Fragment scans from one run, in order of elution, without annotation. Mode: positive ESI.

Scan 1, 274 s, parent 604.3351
604.3352(100)
177.1116(3)
144.0760(3)
133.0863(3)

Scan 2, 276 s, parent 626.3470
626.3470(34)
624.0336(29)
623.0320(100)
622.0790(1)
622.0262(6)
559.0142(3)
558.0182(1)
542.0164(3)
541.0089(9)
540.0044(3)
478.9951(4)
477.9990(2)
476.9939(3)
456.9927(1)
455.9868(1)
447.1958(1)
416.9730(2)
414.9793(1)
394.9680(1)
393.9739(2)
332.9590(1)
329.9625(1)
287.9442(1)
247.9371(1)

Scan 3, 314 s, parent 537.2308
535.3509(4)
535.2866(15)
534.3362(4)
377.2641(6)
360.2556(20)
359.2570(100)
343.1332(4)
217.0293(4)
199.0198(4)
175.0339(4)
158.9015(4)
154.9369(5)

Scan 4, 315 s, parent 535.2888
535.2885(12)
533.2653(3)
388.2963(2)
377.2722(6)
361.2656(2)
360.2602(27)
359.2552(100)
199.0202(7)

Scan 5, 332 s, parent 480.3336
480.3304(100)
462.3259(4)
334.2758(8)
317.2675(19)
316.2648(67)

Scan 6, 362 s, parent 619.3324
559.0167(3)
558.0160(32)
541.0110(9)
540.0059(100)
478.9902(3)
477.9893(43)
475.9943(18)
457.9847(8)
455.9877(18)
416.9585(2)
415.9732(13)
413.9778(12)
395.9651(4)
393.9716(20)
391.9746(4)
373.9641(4)
371.9749(3)
353.9540(4)
352.9460(2)
351.9589(7)
349.9662(2)
333.9480(4)
331.9538(8)
329.9618(3)
311.9470(4)
309.9516(2)
291.9377(3)
290.9278(3)
289.9435(7)
287.9467(3)
269.9373(4)
245.9344(3)
204.9735(3)
201.1119(3)
186.9627(3)
125.9903(3)

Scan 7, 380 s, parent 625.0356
623.0309(19)
622.0287(100)
558.0178(4)
541.0077(2)
540.0067(12)
477.9907(4)
475.9948(3)
455.9866(2)
415.9727(1)
413.9749(2)
393.9716(3)
351.9601(1)
331.9547(1)

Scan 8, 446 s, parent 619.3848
617.3691(3)
602.0261(3)
558.0177(34)
541.0080(10)
540.0066(100)
478.9855(5)
477.9891(39)
476.9951(4)
475.9914(22)
457.9877(6)
455.9872(17)
415.9709(13)
413.9770(15)
395.9676(3)
393.9719(20)
373.9638(3)
371.9691(4)
353.9543(5)
352.9465(3)
351.9609(9)
349.9640(3)
333.9490(4)
331.9532(11)
329.9567(4)
311.9460(3)
291.9401(5)
290.9274(3)
290.0044(3)
289.9436(6)
288.9336(3)
287.9455(3)
274.9360(3)
269.9382(4)
247.9324(3)
245.9375(3)
125.9922(4)

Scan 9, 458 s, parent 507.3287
507.3303(100)
505.3435(8)
289.1719(4)

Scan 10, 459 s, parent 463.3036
463.3019(100)
343.2307(7)
165.0905(17)
161.1354(4)
137.0961(4)

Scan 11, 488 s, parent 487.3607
487.3595(100)
485.3150(3)
432.2319(4)
431.2348(11)
403.3524(2)
376.1794(21)
375.1723(91)
320.1121(9)
319.2598(3)
319.1099(59)
305.1588(2)
264.0501(4)
263.0457(26)
147.1183(2)

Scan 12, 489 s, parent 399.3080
399.3075(100)
343.2241(3)
311.2960(12)
283.2560(3)
131.9624(3)

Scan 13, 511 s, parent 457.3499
457.3502(100)
345.2376(3)
344.2336(2)
343.2194(10)
263.2469(2)
97.1022(2)
95.0896(2)

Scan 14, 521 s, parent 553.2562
553.2562(100)
551.6298(30)
551.3379(4)
550.6298(74)
419.1848(7)
82.9464(5)

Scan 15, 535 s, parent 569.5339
569.5327(100)
567.6253(8)
567.3539(8)
566.6191(18)
551.5223(9)
535.3323(6)
331.3048(8)
317.2491(10)
311.3010(9)
295.1539(6)
295.1142(7)
267.1192(6)
237.1124(5)
233.1116(6)
179.0705(12)
161.1028(6)
131.0892(6)
124.0482(6)
123.0403(12)
121.0670(6)
97.0640(5)
80.9494(6)

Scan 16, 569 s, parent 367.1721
295.1550(55)
237.1137(45)
223.0946(41)
209.0782(82)
184.8867(41)
181.0851(100)
164.0801(41)
80.9483(42)

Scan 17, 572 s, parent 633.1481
633.1491(100)
431.0811(2)
373.0949(2)
361.0242(4)
358.0676(2)
357.0696(13)
356.0725(3)
355.0642(3)
341.0219(1)
302.0664(2)
301.0569(3)
300.0615(1)
299.0621(2)
288.0093(1)
287.0026(2)
286.0147(2)
285.0148(1)
242.8513(1)
227.0450(1)
225.0588(2)
224.0642(2)
223.0650(4)
209.0799(2)

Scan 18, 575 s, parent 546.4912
546.4851(100)
543.3953(7)
529.4785(11)
528.4737(15)
254.8220(9)
249.1158(8)
195.1040(10)
184.8871(10)
123.1189(7)

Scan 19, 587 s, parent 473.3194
471.3312(11)
419.2614(5)
418.2533(5)
417.2506(22)
362.1939(28)
361.1924(100)
305.1311(51)
250.0660(10)
249.0655(27)
184.8882(11)
80.9509(7)

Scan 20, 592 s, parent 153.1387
153.1388(100)
135.0944(5)
96.0809(11)

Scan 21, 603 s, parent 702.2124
445.1190(6)
431.0855(7)
430.0878(10)
429.0871(25)
374.0938(4)
373.0879(5)
372.1005(8)
371.1009(33)
361.0265(7)
360.0298(12)
359.0284(37)
357.0671(12)
356.0704(34)
355.0711(100)
343.0139(3)
342.0170(4)
341.0171(22)
301.0633(5)
300.0634(13)
299.0624(36)
298.0814(4)
297.0853(9)
287.0089(4)
286.0099(6)
285.0100(24)
283.0492(4)
282.0505(3)
281.0520(20)
266.9973(16)
225.0421(14)
224.0663(9)
223.0639(44)
207.0324(6)
167.0545(6)
149.0461(8)
147.0654(4)

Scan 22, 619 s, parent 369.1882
367.2355(61)
181.0873(100)
137.0668(65)
133.1016(71)
123.0407(84)
119.0854(80)
80.9493(66)

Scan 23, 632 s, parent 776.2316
503.1082(6)
446.1248(5)
445.1175(8)
430.0861(12)
429.0883(28)
415.0370(4)
374.0780(3)
373.0908(7)
372.1034(8)
371.1002(30)
361.0246(7)
360.0350(9)
359.0283(37)
358.0704(6)
357.0697(21)
356.0687(26)
355.0697(100)
341.0209(19)
301.0589(4)
300.0643(8)
299.0631(37)
297.0805(7)
286.0109(5)
285.0106(15)
283.0532(4)
282.0476(4)
281.0508(14)
266.9982(9)
239.0917(4)
225.0427(6)
224.0649(7)
223.0634(28)
167.0568(4)
149.0446(8)
147.0664(5)
73.0481(5)

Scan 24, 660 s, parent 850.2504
447.1201(5)
446.1196(7)
445.1175(11)
431.0860(6)
430.0913(10)
429.0898(24)
415.0374(4)
373.1009(9)
372.1024(14)
371.1011(42)
361.0282(6)
360.0284(7)
359.0310(31)
358.0697(7)
357.0700(22)
356.0703(35)
355.0698(100)
342.0157(5)
341.0158(6)
301.0573(6)
300.0613(10)
299.0616(32)
298.0856(5)
297.0809(10)
285.0107(19)
282.0500(8)
281.0522(17)
267.0001(7)
239.0938(6)
225.0448(8)
223.0633(25)
221.0829(4)
167.0564(4)
149.0468(9)
147.0670(3)
73.0472(7)

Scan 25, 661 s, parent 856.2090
856.2040(100)
477.2400(9)
431.0827(13)
430.0887(10)
429.1019(12)
399.1577(7)
374.0958(11)
373.0981(12)
371.0999(11)
362.0268(14)
361.0300(9)
359.0631(10)
359.0248(10)
358.0670(11)
357.0727(25)
356.0741(20)
355.0704(16)
353.1304(7)
301.0547(9)
299.0631(9)
297.0801(8)
295.1496(8)
287.0132(10)
268.9984(8)
265.1455(8)
225.1122(8)

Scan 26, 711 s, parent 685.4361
685.4363(100)

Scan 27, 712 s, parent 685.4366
685.4363(100)

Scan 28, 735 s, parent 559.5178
559.5160(100)
557.4896(4)
557.4435(5)
557.4129(3)
459.3797(3)
295.1496(3)
295.1187(4)
265.1039(2)
255.1227(3)
253.1019(2)
252.8748(2)
237.1086(6)
235.1311(3)
223.0937(4)
221.1195(3)
211.0934(3)
209.0774(4)
197.0769(4)
195.1007(4)
193.0833(4)
183.0641(3)
181.0833(6)
179.0663(3)
162.9962(6)
137.0567(5)
123.0432(3)
90.9749(2)

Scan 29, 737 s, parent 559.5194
559.5179(100)
557.4758(4)
557.4183(4)
503.3671(2)
311.1480(3)
309.1695(3)
295.1527(3)
281.1377(3)
267.1160(3)
263.1212(2)
237.1115(3)
231.0584(4)
223.0935(3)
209.0773(5)
195.0993(4)
181.0839(4)
179.0672(3)
177.0880(4)
137.0580(7)
123.0403(7)
90.9789(2)

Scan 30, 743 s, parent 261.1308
261.1309(100)
245.1552(5)
189.0912(8)
165.1153(5)
161.0966(12)

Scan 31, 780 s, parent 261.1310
261.1304(100)
179.1068(3)

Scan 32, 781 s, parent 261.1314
261.1312(100)
259.1140(3)
206.1123(2)
189.0904(2)
164.1053(4)
147.0818(2)
133.0697(3)

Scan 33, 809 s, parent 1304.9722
1304.9731(20)
921.7383(3)
714.9637(3)
713.9512(9)
712.9576(3)
711.9588(21)
705.9824(3)
704.9589(7)
703.9604(42)
702.9595(20)
701.9623(100)
685.9537(7)
684.9562(6)
683.9525(20)
681.9564(2)
622.0237(4)

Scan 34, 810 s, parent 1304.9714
1304.9734(15)
713.9611(11)
711.9613(14)
705.9724(2)
704.9639(11)
703.9587(45)
702.9611(13)
701.9622(100)
685.9518(7)
684.9518(5)
683.9495(18)
682.9635(2)
681.9384(2)
622.0262(3)

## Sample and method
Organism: Homo sapiens
MS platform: maXis
Preparation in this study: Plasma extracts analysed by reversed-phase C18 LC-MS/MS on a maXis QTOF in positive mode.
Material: blood plasma
Method: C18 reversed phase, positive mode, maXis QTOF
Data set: ONR - Human-Plasma - QTOF
